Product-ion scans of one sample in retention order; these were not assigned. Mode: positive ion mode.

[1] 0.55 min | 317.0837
76.8813; 5
86.0965; 28
117.0072; 6
200.1382; 25
273.0926; 11
317.0836; 100

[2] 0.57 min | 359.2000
86.0963; 12
123.1199; 3
137.1094; 3
168.8513; 3
177.0882; 100
199.1803; 3
207.0985; 35
230.9648; 3
299.8223; 4

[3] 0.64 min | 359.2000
79.0157; 3
177.0883; 100
207.0992; 30
234.1630; 3
283.1494; 4

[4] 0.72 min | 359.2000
79.0397; 3
177.0886; 100
207.0992; 34
341.6929; 3
355.2069; 3

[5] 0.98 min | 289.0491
84.9599; 3
90.8857; 2
90.9769; 3
174.0224; 4
192.0333; 11
206.0500; 3
215.0492; 8
217.0653; 21
235.0748; 5
243.0444; 4
244.0166; 3
261.0542; 100
279.0656; 34

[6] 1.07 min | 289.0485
102.0437; 3
139.0386; 2
166.0499; 4
174.0233; 3
192.0334; 11
215.0493; 4
217.0651; 14
235.0754; 8
243.0444; 9
261.0545; 100
275.0197; 2
279.0640; 31
289.0508; 3

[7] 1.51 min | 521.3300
102.0914; 56
133.8268; 3
302.1960; 12
485.3594; 100

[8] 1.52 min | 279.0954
76.1028; 3
80.9478; 4
87.0441; 50
109.9468; 3
110.9464; 3
125.1504; 3
149.0235; 33
166.0496; 21
193.0605; 19
219.0575; 13
279.0951; 100

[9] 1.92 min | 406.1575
98.0965; 2
156.1023; 2
162.0214; 3
178.0498; 7
179.0525; 8
180.0650; 7
181.0691; 8
194.0408; 3
208.0606; 69
209.0639; 100
226.0714; 9
227.0754; 14
254.9209; 2
259.1109; 20

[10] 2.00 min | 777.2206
95.0492; 3
110.0600; 5
123.0440; 4
137.0472; 5
138.0549; 4
153.0544; 6
166.0499; 85
181.0368; 13
194.0448; 100
196.0604; 58
212.0554; 38
224.0555; 95
242.0658; 21
447.3463; 4

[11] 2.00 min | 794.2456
123.0443; 1
137.0471; 3
153.0546; 4
164.0338; 1
166.0500; 16
168.0655; 1
181.0371; 10
194.0449; 18
196.0605; 59
212.0554; 11
224.0556; 100
225.0632; 2
242.0659; 51
447.3466; 2

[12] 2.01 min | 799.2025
96.0180; 2
113.0206; 1
169.0476; 3
185.0422; 73
190.0474; 2
191.0553; 12
203.0527; 13
217.0344; 1
218.0427; 3
231.0476; 46
246.0365; 2
396.0904; 15
409.0983; 3
426.1009; 100

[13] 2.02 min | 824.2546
137.0472; 2
153.0546; 3
168.0659; 1
181.0370; 9
196.0604; 58
224.0555; 100
225.0635; 2
242.0659; 50
447.3463; 3

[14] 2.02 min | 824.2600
137.0470; 4
152.8266; 1
153.0545; 2
164.0348; 1
181.0374; 8
196.0605; 58
221.2799; 1
224.0555; 100
242.0660; 52
447.3487; 1
448.3453; 1

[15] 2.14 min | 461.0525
84.9598; 100
194.0126; 28
208.9998; 13
212.0233; 20
214.0148; 11
215.0221; 38
224.0233; 82
240.0178; 57
242.0336; 36
258.0293; 37
268.0139; 12
268.9954; 12
277.9966; 81
296.0074; 57

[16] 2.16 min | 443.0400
84.9598; 100
102.9703; 23
120.9808; 4
194.0122; 14
208.9994; 11
212.0234; 11
224.0234; 36
240.0177; 26
242.0333; 11
250.0026; 7
258.0283; 18
268.0124; 9
277.9968; 51
296.0074; 58

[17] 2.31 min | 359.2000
177.0884; 100
207.0993; 32
226.2635; 3

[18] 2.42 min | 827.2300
96.0182; 12
113.0211; 11
125.0210; 11
128.0445; 13
141.0522; 10
157.0473; 13
169.0472; 20
185.0422; 28
186.0501; 10
231.0478; 24
246.0373; 24
379.0878; 35
409.0984; 100
440.1167; 23

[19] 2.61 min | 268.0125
84.9598; 100
86.8879; 3
88.0244; 3
101.0598; 13
102.9702; 14
172.0970; 13
186.1127; 14
213.7702; 4
238.2924; 4
240.0190; 4
258.0267; 4
268.0128; 34

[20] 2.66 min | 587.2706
232.8942; 4
232.9215; 4
313.9754; 5
373.2257; 7
391.2291; 5
431.2610; 21
436.1859; 5
449.2751; 9
451.2872; 6
489.3043; 30
517.5275; 5
587.2701; 100

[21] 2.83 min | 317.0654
262.9826; 3
302.0414; 16
317.0655; 100

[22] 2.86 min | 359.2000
145.9301; 2
176.8194; 2
177.0884; 100
207.0991; 33

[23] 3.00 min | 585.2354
155.1186; 4
238.0619; 2
249.0906; 22
306.1778; 2
357.1130; 12
469.7718; 2
556.2785; 4
585.2361; 100

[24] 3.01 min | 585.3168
77.9792; 6
129.9667; 8
155.1178; 13
237.0554; 11
249.0907; 48
357.1123; 32
412.2422; 10
462.3094; 9
542.2645; 10
556.2781; 11
585.3229; 100

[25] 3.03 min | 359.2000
95.0160; 1
121.0648; 17
145.0285; 17
177.0548; 100
177.0882; 67
207.0986; 17
245.2331; 2
314.1380; 63
322.0943; 2
325.1953; 2

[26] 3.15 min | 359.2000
75.9732; 2
93.0692; 2
121.0648; 24
126.8816; 2
145.0285; 19
177.0548; 100
177.0880; 79
207.0991; 24
211.1790; 2
253.1427; 3
314.1375; 54

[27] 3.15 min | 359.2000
121.0648; 19
145.0282; 19
177.0548; 100
177.0882; 46
207.0983; 14
308.8565; 1
314.1382; 52

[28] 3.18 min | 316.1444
115.9420; 2
117.0333; 3
121.0647; 30
122.0679; 22
123.0710; 12
145.0285; 23
146.0318; 27
147.0337; 18
177.0547; 52
178.0580; 100
179.0603; 92
191.2180; 2
228.8980; 2
316.1443; 53

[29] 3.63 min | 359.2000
166.0478; 3
177.0882; 100
184.9203; 3
207.0987; 35
247.0918; 3
251.8833; 3
253.1398; 3

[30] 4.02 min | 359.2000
105.4252; 3
140.3961; 3
177.0884; 100
207.0989; 26
250.4890; 3
339.4562; 2

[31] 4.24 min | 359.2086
80.1086; 2
106.0651; 3
135.1166; 3
162.1275; 75
177.0882; 100
207.0986; 29
242.2748; 2
282.1697; 5
345.3946; 2
353.9201; 3
359.2071; 5

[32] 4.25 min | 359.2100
79.0543; 4
118.9687; 2
120.0813; 3
135.1168; 3
162.1277; 85
167.9675; 3
177.0882; 100
207.0987; 42
282.1691; 16

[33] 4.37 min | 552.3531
123.1167; 23
143.8716; 5
172.1265; 4
193.1084; 4
195.1377; 9
298.2016; 5
338.2321; 100
470.6859; 6
524.9077; 6
552.3547; 50

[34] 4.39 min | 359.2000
84.9248; 2
172.1235; 3
177.0884; 100
180.1379; 13
207.0988; 32
240.1598; 2
282.1687; 2

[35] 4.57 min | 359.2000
78.9325; 2
177.0884; 100
207.0990; 33

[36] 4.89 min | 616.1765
198.0699; 1
368.1667; 1
435.6965; 2
469.9472; 2
498.1499; 12
504.8129; 1
555.8757; 1
557.1638; 47
616.1771; 100

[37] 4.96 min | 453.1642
81.0697; 2
171.0331; 1
209.2014; 7
210.1853; 100
226.1806; 7
227.2116; 20
229.0778; 2
261.8103; 1
319.1144; 2
417.3492; 2
435.3569; 3
436.3398; 3
453.1645; 16

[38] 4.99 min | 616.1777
92.1182; 4
191.9827; 3
296.2716; 3
342.8098; 4
498.1507; 13
557.1636; 48
616.1768; 100

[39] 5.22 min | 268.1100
87.0440; 43
90.9765; 3
98.9844; 15
101.0596; 65
172.0967; 71
186.1123; 100
194.0788; 4
208.0948; 3

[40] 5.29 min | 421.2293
80.9479; 4
90.9765; 3
146.9817; 13
158.9632; 1
177.0882; 4
203.0446; 2
207.1001; 1
216.9226; 1
221.0541; 6
226.9516; 1
283.1502; 1
321.1432; 13
350.0331; 1
421.2230; 100

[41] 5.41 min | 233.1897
87.0441; 18
88.0473; 11
102.1239; 1
124.0870; 1
172.0968; 2
173.1010; 8
217.1582; 12
233.1900; 100

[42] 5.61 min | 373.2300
90.9767; 66
191.1507; 3
299.8040; 3
310.2820; 14
310.8860; 3
327.2268; 100
373.2307; 24

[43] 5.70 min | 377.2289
100.0758; 11
156.1384; 100
242.8980; 1
350.4000; 1
377.2258; 3

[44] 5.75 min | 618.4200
149.0964; 5
193.0864; 30
195.1017; 7
211.0950; 5
217.1225; 7
221.0808; 27
230.7883; 4
239.0910; 100
257.1018; 34
297.0860; 4
313.1628; 33
318.7650; 4
382.4047; 4
446.2510; 5

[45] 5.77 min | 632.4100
119.0855; 4
143.0241; 3
211.0963; 100
219.1742; 6
224.8718; 3
252.1494; 4
253.1068; 7
271.1192; 10
632.4130; 36

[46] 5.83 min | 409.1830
81.0699; 1
89.0419; 3
95.0853; 1
97.1015; 1
116.0528; 67
128.1434; 2
151.0769; 1
172.1153; 100
177.9616; 1
180.8776; 1
204.0873; 27
241.0137; 1
308.7768; 1
391.3547; 3

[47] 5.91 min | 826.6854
83.9997; 4
95.9040; 4
150.0174; 4
150.0302; 5
245.2285; 6
250.2531; 10
261.9385; 4
262.2520; 100
280.2644; 9
290.6837; 4
335.3553; 5
628.6072; 19
646.6130; 7
774.0811; 5

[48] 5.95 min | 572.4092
81.9300; 4
149.0598; 29
177.0532; 5
179.0339; 23
187.9285; 5
193.0850; 5
221.0446; 100
239.0551; 34
253.1023; 7
269.3217; 6
295.1194; 19
316.0123; 6
351.1823; 8
418.1560; 6

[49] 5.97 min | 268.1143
87.0104; 3
87.0441; 50
90.9766; 3
101.0597; 61
172.0968; 80
186.1124; 100
194.0773; 3
252.8650; 3
268.1139; 18

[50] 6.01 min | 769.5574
131.0489; 3
242.1541; 19
243.1378; 11
244.1701; 3
260.1638; 30
261.1487; 8
270.1482; 19
288.1584; 38
306.1695; 31
316.1543; 16
334.1643; 100
352.1756; 70
390.2270; 4
408.2386; 33

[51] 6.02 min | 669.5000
134.0962; 3
202.1226; 10
208.1331; 22
220.1334; 13
222.1500; 3
230.1175; 3
248.1277; 17
250.1433; 50
266.1379; 13
276.1236; 4
294.1330; 100
306.2055; 11
312.1444; 30
350.1955; 19

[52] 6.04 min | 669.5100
94.9281; 2
178.9258; 3
184.0439; 3
208.1332; 45
250.1436; 100
250.9898; 3
276.1217; 5
294.1327; 37
306.2059; 25
312.1439; 19
350.1956; 15
362.2430; 3
530.8033; 3

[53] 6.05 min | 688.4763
207.1018; 3
216.1392; 6
234.1490; 8
244.1335; 9
253.1076; 10
262.1436; 6
290.1395; 4
305.1711; 2
308.1489; 14
404.2019; 2
516.3269; 12
576.3503; 7
628.4518; 18
688.4760; 100

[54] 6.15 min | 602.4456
91.9266; 5
135.0801; 5
163.0750; 14
181.0868; 6
191.0692; 5
209.0804; 17
223.0970; 6
227.0920; 8
237.0739; 6
255.0851; 17
265.1417; 6
269.1016; 18
357.9631; 4
602.4384; 100

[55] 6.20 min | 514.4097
81.0699; 3
109.0647; 45
126.1442; 2
137.0604; 2
153.0543; 4
155.0704; 3
181.0495; 100
199.0600; 30
255.1224; 20
320.0356; 2
325.8550; 3
389.2749; 2
447.3436; 3
514.4162; 46

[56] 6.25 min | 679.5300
91.9274; 20
205.1350; 6
233.1282; 5
251.1388; 5
279.1335; 51
297.1435; 6
335.1965; 18
353.2074; 4
391.2588; 100
409.2695; 21
465.3292; 9
521.3957; 27
595.4648; 6
679.5200; 20

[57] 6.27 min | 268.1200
87.0441; 40
90.9766; 37
101.0597; 56
154.0274; 1
158.9637; 6
172.0968; 70
186.1125; 100
194.0785; 5
208.0948; 2
254.0034; 1

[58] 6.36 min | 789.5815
91.9285; 4
203.1436; 3
219.1744; 76
233.1536; 100
321.1839; 5
325.1797; 3
515.3478; 3
527.3527; 10
571.4147; 14
583.4114; 9
592.9354; 4
684.9346; 3
733.5151; 11
789.5854; 55

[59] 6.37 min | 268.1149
86.0599; 3
87.0441; 38
90.9766; 39
98.9838; 2
101.0597; 52
158.9643; 12
172.0968; 68
186.1125; 100
194.0781; 3
205.2634; 1
208.0950; 6
226.2530; 2
268.1156; 25

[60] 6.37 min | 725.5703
106.9366; 5
169.0494; 24
218.1539; 30
244.1335; 43
246.1486; 76
262.1422; 6
274.1421; 9
290.1381; 45
318.1320; 23
336.1438; 100
354.1538; 7
392.2067; 27
471.0407; 6
503.2065; 6

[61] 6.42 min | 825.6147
139.0566; 4
196.1216; 5
242.1536; 15
260.1636; 25
270.1484; 19
288.1594; 31
306.1694; 36
316.1544; 9
334.1642; 100
352.1757; 78
435.0567; 4
592.5430; 5
773.5686; 4
778.5732; 4

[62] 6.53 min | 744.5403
175.0747; 2
216.1394; 3
244.1331; 11
253.1073; 5
262.1443; 4
290.1393; 4
308.1481; 15
397.3859; 8
404.6583; 3
460.2684; 4
572.3913; 14
684.5186; 17
709.4265; 3
744.5386; 100

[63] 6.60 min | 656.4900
123.0501; 3
197.0795; 4
225.0757; 20
240.9128; 3
432.2348; 12
544.3592; 20
656.4874; 100

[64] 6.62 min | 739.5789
216.1381; 11
218.1540; 5
234.1479; 13
244.1330; 13
262.1431; 16
280.1533; 11
290.1382; 12
308.1487; 100
326.1592; 4
391.2822; 4
432.3764; 3
541.0250; 2
544.1057; 2
575.4265; 4

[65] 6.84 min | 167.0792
87.0438; 11
88.0473; 6
124.0869; 10
125.0822; 15
125.0904; 18
167.0793; 100

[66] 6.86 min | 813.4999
104.9919; 7
185.9233; 3
214.0551; 4
279.0443; 4
325.2151; 5
533.2725; 20
557.2710; 19
813.5076; 100

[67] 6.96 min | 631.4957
76.9151; 2
209.0729; 2
288.9371; 2
306.1234; 4
362.1863; 17
418.2510; 39
474.3128; 100
530.3752; 61
586.4380; 61
631.4881; 10

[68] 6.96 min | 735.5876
90.9762; 5
113.9932; 5
233.1292; 7
251.1407; 11
279.1339; 35
297.1436; 11
335.2661; 6
391.2587; 100
409.2715; 23
521.3931; 25
735.5861; 24

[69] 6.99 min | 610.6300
174.9935; 3
272.0115; 3
281.2939; 32
282.2784; 100
299.3051; 26
309.3257; 31
310.3097; 93
327.3364; 24
493.4236; 3
500.4255; 4
565.5659; 32

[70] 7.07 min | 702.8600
90.9765; 37
158.9033; 3
158.9641; 45
173.1465; 2
226.9514; 100
273.9136; 2
294.9388; 4
295.6806; 3
362.9264; 19
394.6810; 2
430.9138; 4

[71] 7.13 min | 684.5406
96.8781; 3
109.9157; 3
149.0597; 64
177.0547; 7
179.0337; 5
193.0486; 8
221.0438; 50
239.0547; 100
257.0650; 21
274.2822; 4
295.1172; 8
313.1272; 18
447.3470; 4
464.5155; 4

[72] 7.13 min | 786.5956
511.3391; 6
624.5557; 30
638.4953; 6
674.4584; 12
786.5913; 100

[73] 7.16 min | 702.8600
90.9766; 31
154.0991; 2
158.9642; 55
226.9515; 100
253.0738; 2
253.0995; 3
294.9348; 3
362.9274; 18
371.9135; 2
405.6955; 2
416.4048; 3
430.9123; 3
481.9843; 2
555.6052; 2

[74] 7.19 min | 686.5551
123.0805; 5
141.0550; 3
151.0755; 25
155.0697; 3
169.0496; 35
169.0859; 13
179.0698; 5
195.0654; 37
197.0807; 32
223.0601; 24
241.0706; 100
259.0810; 12
297.1317; 16
315.1436; 11

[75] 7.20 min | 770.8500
90.9766; 40
99.0567; 4
158.9644; 59
226.9518; 100
362.9258; 23
412.2008; 4
430.9149; 16

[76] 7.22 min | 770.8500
90.9766; 28
158.9643; 58
175.9964; 3
226.9516; 100
242.2705; 3
362.9258; 31
430.9147; 15

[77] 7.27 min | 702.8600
90.9766; 43
158.9641; 50
174.9139; 2
226.9515; 100
294.9406; 4
362.9257; 19
367.7727; 2
430.9119; 4
515.2777; 2

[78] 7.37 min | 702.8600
90.9766; 39
91.9297; 3
158.9641; 55
226.9516; 100
294.9389; 5
362.9261; 21
430.9133; 3
577.8752; 3
597.5386; 3
664.5085; 3

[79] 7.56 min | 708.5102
327.0777; 11
383.1406; 28
439.2031; 51
441.2103; 1
495.2655; 100
496.2704; 3
497.2744; 3
551.3281; 55
553.3382; 2
607.3912; 58
609.3954; 2
663.4539; 39
665.4575; 2

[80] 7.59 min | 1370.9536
95.0714; 1
327.0775; 6
383.1400; 21
439.2035; 53
440.2056; 2
495.2655; 100
496.2676; 3
504.2533; 2
551.3284; 47
607.3915; 49
663.4544; 69
665.4681; 2
708.5069; 6
903.3057; 2

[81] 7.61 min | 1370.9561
327.0773; 6
352.1964; 2
383.1411; 16
439.2029; 51
495.2654; 100
496.2682; 7
551.3278; 51
552.3333; 2
607.3904; 55
608.3992; 2
663.4535; 81
664.4567; 6
665.4710; 2
708.5115; 4

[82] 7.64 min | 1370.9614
327.0771; 5
383.1406; 17
430.0325; 1
439.2032; 48
495.2654; 100
515.5825; 1
551.3272; 50
607.3909; 51
608.3971; 3
609.3993; 2
663.4534; 86
664.4559; 4
665.4578; 2
708.5109; 6

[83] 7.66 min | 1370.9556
83.9129; 2
327.0771; 4
383.1412; 20
439.2030; 44
484.8473; 2
495.2659; 100
495.3392; 4
551.3282; 56
607.3910; 58
663.4537; 88
708.5102; 3
719.6441; 2
727.0520; 2
838.4663; 2

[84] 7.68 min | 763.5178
79.0545; 1
81.0700; 4
93.0699; 2
95.0854; 3
101.0709; 100
109.1012; 2
120.9661; 34
145.9978; 1
164.0082; 32
165.0116; 2
440.2271; 1
600.5063; 7
622.4884; 19
720.4650; 7

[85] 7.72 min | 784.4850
90.9766; 3
124.9373; 15
158.9640; 2
167.9796; 33
176.9922; 5
185.9901; 9
226.0218; 3
226.9520; 2
325.2112; 13
439.2212; 21
461.2031; 13
504.2463; 14
741.4415; 3
784.4866; 100

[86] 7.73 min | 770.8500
90.9766; 38
91.9243; 3
93.9332; 3
147.1552; 3
158.9639; 34
216.9233; 8
226.9513; 100
262.2530; 8
314.2316; 4
362.9271; 21
430.9134; 7
539.2928; 5

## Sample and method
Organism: Zea mays
Acquired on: Q-Exactive
Preparation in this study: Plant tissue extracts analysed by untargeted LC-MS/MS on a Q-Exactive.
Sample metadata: treatment: uninoculated control; material: root; time: time point T1
Study: Corn Time Laps II
Accession: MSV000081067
